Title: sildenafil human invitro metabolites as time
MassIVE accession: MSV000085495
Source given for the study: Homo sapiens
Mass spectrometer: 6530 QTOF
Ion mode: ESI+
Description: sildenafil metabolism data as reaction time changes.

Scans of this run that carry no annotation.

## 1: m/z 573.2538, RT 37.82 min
109.1015 4
174.9368 3
271.1165 7
313.1571 2
343.1380 39
344.1415 14
457.2086 4
501.2310 17
502.2323 6
573.2540 100

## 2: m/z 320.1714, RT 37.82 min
100.0477 100
100.9886 12
136.0162 14
149.0257 29
150.0258 27
155.0898 22
159.9286 14
201.0439 17
260.1178 14
260.8141 11

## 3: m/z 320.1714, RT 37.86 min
100.0486 100
111.8962 20
115.0337 34
125.0609 45
149.0318 18
162.9422 33
171.0677 39
174.0637 19
223.0032 22
227.0287 44

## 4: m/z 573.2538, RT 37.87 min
172.0845 3
194.1004 3
253.0993 4
271.1200 7
343.1379 34
344.1425 8
391.2053 3
501.2305 18
502.2371 5
573.2537 100

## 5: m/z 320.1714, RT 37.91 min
100.0452 100
125.0644 34
130.8913 36
133.0845 27
140.9204 33
143.0891 20
156.8907 21
191.1130 22
222.9774 48
287.1889 22

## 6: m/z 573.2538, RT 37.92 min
174.9300 5
189.0485 4
197.1280 3
253.1022 3
271.1147 7
343.1344 39
344.1432 4
501.2288 12
502.2322 3
573.2513 100

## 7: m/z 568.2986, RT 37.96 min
100.0478 100
101.0501 9
111.9206 3
121.0987 7
123.1176 4
139.0583 4
149.1315 5
154.9603 6
257.9899 3
379.1593 3

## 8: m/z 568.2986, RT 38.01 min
100.0486 100
101.0520 20
117.0869 4
143.0710 4
169.1052 4
211.0519 4
229.1202 3
278.2917 5

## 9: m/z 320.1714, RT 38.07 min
100.0456 100
101.9491 16
115.0188 16
126.0649 21
137.0942 43
139.0387 26
186.9134 28
194.8690 28
200.8949 31
207.1101 35

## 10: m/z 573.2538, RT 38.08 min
121.1066 4
140.0060 7
185.0906 5
271.1194 4
343.1388 22
344.1406 8
413.1667 4
501.2290 8
502.2378 8
573.2541 100

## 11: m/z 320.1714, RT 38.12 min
100.0489 100
131.0836 37
143.9289 31
186.9657 31
190.8956 30
194.8593 36
198.8943 28
261.7679 30
266.9414 24
295.0637 24

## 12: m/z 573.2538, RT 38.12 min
107.0836 8
143.0810 5
160.9778 6
174.9391 5
271.1107 6
272.1118 5
343.1398 30
344.1433 7
501.2316 26
573.2510 100

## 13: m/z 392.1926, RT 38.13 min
100.0460 100
115.0066 18
127.0376 23
129.0691 18
144.9126 23
149.0299 21
150.0249 38
161.0800 18
162.9275 30
250.9788 20

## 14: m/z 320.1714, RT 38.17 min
100.0471 100
113.0545 23
121.0754 17
125.0558 40
148.8369 21
150.0255 17
156.9082 19
180.9870 15
184.8963 18
256.8319 16

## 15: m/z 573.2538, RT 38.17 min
137.0561 19
169.1059 6
198.9626 6
271.1226 10
289.1221 10
343.1329 57
344.1506 6
501.2267 13
502.2310 6
573.2532 100

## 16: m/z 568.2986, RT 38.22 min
100.0474 100
101.0438 12
103.0746 6
124.0070 7
154.9677 8
157.1052 5
225.1603 6
238.0073 8
321.1230 6
391.2282 6

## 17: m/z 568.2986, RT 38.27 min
100.0466 100
101.0487 9
117.0509 7
121.0705 4
177.9621 4
215.0891 5
222.1317 8
250.1344 6
251.1397 8
470.1018 6

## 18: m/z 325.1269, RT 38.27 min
102.9581 39
112.9834 22
162.9141 33
178.8904 38
180.8674 38
192.9374 54
215.0183 16
220.9155 100
237.0541 16
237.0947 15

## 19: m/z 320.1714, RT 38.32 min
100.0456 63
106.0293 26
118.9915 23
144.9267 16
152.0134 29
160.8940 17
176.9466 25
184.8969 37
202.9095 100
220.9131 23

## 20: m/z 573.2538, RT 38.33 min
188.9242 21
226.2236 17
271.1138 24
289.1232 22
322.1401 22
325.1156 40
343.1365 56
344.1379 54
457.1931 17
573.2542 100

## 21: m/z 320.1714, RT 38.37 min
100.0491 100
149.0158 23
155.0911 18
158.8838 14
161.0584 24
172.9608 18
185.0203 34
202.9075 48
211.0105 17
215.0672 15

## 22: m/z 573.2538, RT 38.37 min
139.1079 9
159.0127 11
159.1207 12
218.0738 17
253.1116 15
288.8485 11
343.1278 25
365.8070 19
511.2296 12
573.2526 100

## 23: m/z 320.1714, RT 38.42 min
100.0475 81
109.0994 26
115.0525 42
125.0638 32
136.9251 25
146.9366 24
147.8602 50
200.9294 20
202.9090 100
244.8723 14

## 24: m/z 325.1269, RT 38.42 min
122.9565 59
126.8706 16
144.9146 18
162.9808 53
176.8933 22
200.8418 21
202.9054 100
220.9197 50
246.8739 18
264.8853 14

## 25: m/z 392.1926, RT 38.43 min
100.0456 100
115.0390 38
116.9673 29
133.1045 34
135.1099 23
136.1129 25
202.8900 16
208.1498 22
211.1429 24
216.8889 24

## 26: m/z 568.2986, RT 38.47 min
100.0494 100
101.0501 44
123.0533 15
162.2124 8
171.0671 16
205.1325 10
278.7473 25
293.2728 7
325.1188 10
435.7688 11

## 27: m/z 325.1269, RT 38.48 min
110.9761 23
122.9575 19
132.0787 20
152.9006 19
162.8947 20
202.9031 78
211.0711 19
220.9157 100
231.8613 30
282.8881 28

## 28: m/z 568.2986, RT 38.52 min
100.0469 100
136.0635 17
161.0823 18
243.1992 8
248.8082 10
298.8688 9
365.0934 7
381.7908 6
412.9842 15
430.7868 6

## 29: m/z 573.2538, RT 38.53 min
136.0839 96
300.1603 38
331.0720 86
336.8871 99
336.9482 32
343.1431 100
392.8394 38
399.0801 54
405.7546 55
501.2248 74

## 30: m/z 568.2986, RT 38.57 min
100.0443 100
100.1249 32
107.9680 30
133.0800 9
326.8679 13
381.4597 8
394.7231 34
416.1855 12
418.7973 19
434.7668 13

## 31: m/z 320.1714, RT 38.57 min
121.9091 22
125.0595 34
127.9182 44
128.9154 20
140.9573 46
158.8735 25
184.8994 74
186.9127 30
202.9067 100
269.8346 25

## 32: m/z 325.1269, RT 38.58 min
107.0838 14
121.0651 18
150.9611 13
160.9852 19
164.8632 15
184.9029 16
202.9059 100
204.9111 18
220.9182 48
262.8803 14

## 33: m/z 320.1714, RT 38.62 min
112.0762 26
134.8871 43
136.9272 32
140.9514 51
150.8401 29
184.9039 26
186.9004 32
202.9086 100
204.8859 25
256.8286 27

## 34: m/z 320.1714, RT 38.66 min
100.0426 22
101.0583 52
101.9460 15
116.9591 18
136.9294 20
174.0495 31
178.9609 32
202.9094 100
220.9188 32
256.8304 26

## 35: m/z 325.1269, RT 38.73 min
118.9176 37
171.8561 33
184.9006 23
188.9054 54
198.9200 36
202.9071 100
204.8751 52
220.9216 31
244.8779 21
264.8741 42

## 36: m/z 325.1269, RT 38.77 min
136.9279 41
140.9514 47
144.9189 55
146.9308 26
166.9501 28
179.1109 33
180.9046 32
202.9054 100
203.7998 36
220.9153 43

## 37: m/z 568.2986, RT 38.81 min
100.0451 100
160.9787 49
171.0635 43
309.8694 31
328.7029 10
354.8788 31
358.7822 16
401.7000 9
436.7726 15
447.7755 45

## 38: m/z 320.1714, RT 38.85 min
100.0463 19
130.9623 8
160.9111 8
168.9128 8
184.8975 13
192.9088 7
194.8623 7
202.9072 100
220.9164 6
298.8305 7

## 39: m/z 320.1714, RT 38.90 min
101.0234 12
109.9856 15
132.9581 49
157.8898 12
172.9295 15
184.8910 25
198.9230 42
202.9075 100
212.8995 25
220.9114 29

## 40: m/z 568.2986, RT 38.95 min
100.0434 54
297.8999 51
302.8145 64
308.9314 65
334.9105 100
357.8563 64
475.7111 52
475.8605 50
488.1611 88
488.2336 39

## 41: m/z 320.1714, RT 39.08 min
100.0426 21
125.9080 24
128.9211 22
130.9776 58
131.0197 18
162.8968 36
184.8983 18
202.9094 100
214.8645 16
305.2075 16

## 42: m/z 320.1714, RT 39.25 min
100.0467 23
120.9556 15
122.9463 17
125.0487 21
146.9306 26
173.8594 18
178.8428 16
184.8958 31
200.0745 40
202.9087 100

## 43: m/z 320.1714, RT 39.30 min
128.8914 36
140.9168 59
144.9096 44
147.8999 61
153.1005 43
162.8998 35
184.8953 55
202.9166 70
220.9232 100
244.8660 40

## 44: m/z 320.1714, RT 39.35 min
100.9520 24
140.9266 30
140.9606 10
171.0629 40
196.9570 16
202.9078 100
213.8538 20
215.8573 19
241.7806 6
256.8302 17

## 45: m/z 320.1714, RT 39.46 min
129.9968 31
140.9542 39
144.9170 28
168.8976 45
172.8566 15
175.8852 29
202.9096 100
214.8966 11
249.8381 31
256.8177 33

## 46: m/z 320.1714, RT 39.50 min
100.9267 26
128.9950 23
132.9637 43
146.0550 22
183.9108 32
186.9091 44
202.9133 69
215.8638 52
220.9136 100
223.8125 34

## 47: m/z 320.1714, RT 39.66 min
122.9470 37
125.0630 30
131.9471 27
158.9255 61
164.9433 20
184.9155 39
188.8604 33
202.9073 100
216.8916 26
228.8623 25

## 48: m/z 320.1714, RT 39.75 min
142.9090 5
160.9611 42
164.9052 13
168.8933 12
172.9268 10
198.9199 9
201.9305 7
202.9115 100
217.8884 17
266.0544 5

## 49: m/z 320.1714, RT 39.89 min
116.9189 12
128.9469 34
140.9578 13
141.9996 10
144.8871 22
154.8919 20
156.9296 30
159.8985 14
202.9082 100
246.8965 11

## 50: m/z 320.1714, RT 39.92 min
122.9460 26
130.8910 21
140.9085 21
144.9239 24
157.9114 31
158.9031 23
172.9057 38
202.9070 100
220.8976 35
240.8519 18

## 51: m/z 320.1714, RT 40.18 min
114.9967 25
128.9419 25
136.9184 38
170.8732 55
188.9142 26
197.9794 25
202.9108 100
218.9275 26
244.8773 23
258.0842 18

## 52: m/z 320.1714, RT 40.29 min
133.0667 4
136.9385 7
168.8992 9
178.9682 5
179.0141 7
184.1112 9
186.9122 27
202.9103 100
218.8851 38
219.0709 5

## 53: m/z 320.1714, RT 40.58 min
134.9560 40
136.9276 21
140.9591 15
141.9160 19
145.8963 83
145.9447 14
180.9105 17
202.9063 100
204.9191 13
256.8258 22

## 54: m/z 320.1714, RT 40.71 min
100.0427 17
104.9694 31
119.0838 72
120.9203 12
125.0213 69
136.9260 32
139.0418 39
188.8598 79
202.9157 100
204.8582 30

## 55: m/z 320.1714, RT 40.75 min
104.0537 15
132.9179 28
153.9011 16
176.9183 26
184.9015 14
188.9211 12
202.9107 100
204.9469 15
205.9529 20
298.7992 19

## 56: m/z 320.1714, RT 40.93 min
100.9249 35
112.8964 63
146.1889 22
150.9170 31
158.9157 37
170.9294 100
178.8865 35
198.9628 35
202.9085 22
220.9155 30

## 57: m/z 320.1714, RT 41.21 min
112.9107 16
120.9573 47
133.9309 16
143.9230 25
144.8752 65
158.9186 11
176.8654 36
202.8139 12
202.9019 100
215.8419 15

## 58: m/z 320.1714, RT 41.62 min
110.9868 48
118.9175 36
124.9308 20
130.8751 38
130.9590 100
140.9074 46
178.8630 18
188.8949 26
202.9119 72
214.8558 17

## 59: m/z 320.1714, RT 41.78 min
100.0500 19
112.9930 26
116.9195 59
121.0180 36
165.9770 56
184.8966 50
200.9206 26
202.9036 100
256.8289 19
262.8860 55

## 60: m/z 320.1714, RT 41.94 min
100.1065 9
111.0022 40
129.8727 13
140.9153 10
144.9171 31
156.8922 13
158.0866 17
186.9126 20
202.9120 100
309.9674 10

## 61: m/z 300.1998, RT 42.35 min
112.8977 100
115.0031 76
126.8512 22
132.9034 54
136.8737 92
138.9645 22
150.9053 55
181.8619 39
185.1855 55
220.2500 31

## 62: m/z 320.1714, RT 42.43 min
100.0478 100
109.9758 50
121.0262 23
140.9543 18
144.9389 58
154.0930 15
157.0186 36
176.9381 24
182.9478 20
202.8948 49

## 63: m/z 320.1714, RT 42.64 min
100.0468 23
126.0958 61
127.8718 35
128.9434 49
152.8999 33
156.9003 21
160.9649 100
184.8987 13
202.9048 18
212.8873 13

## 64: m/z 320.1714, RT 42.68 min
125.0574 38
140.8987 19
142.9532 19
152.8950 44
154.0793 21
160.8391 19
170.0371 25
170.9578 31
184.0679 28
202.9046 100
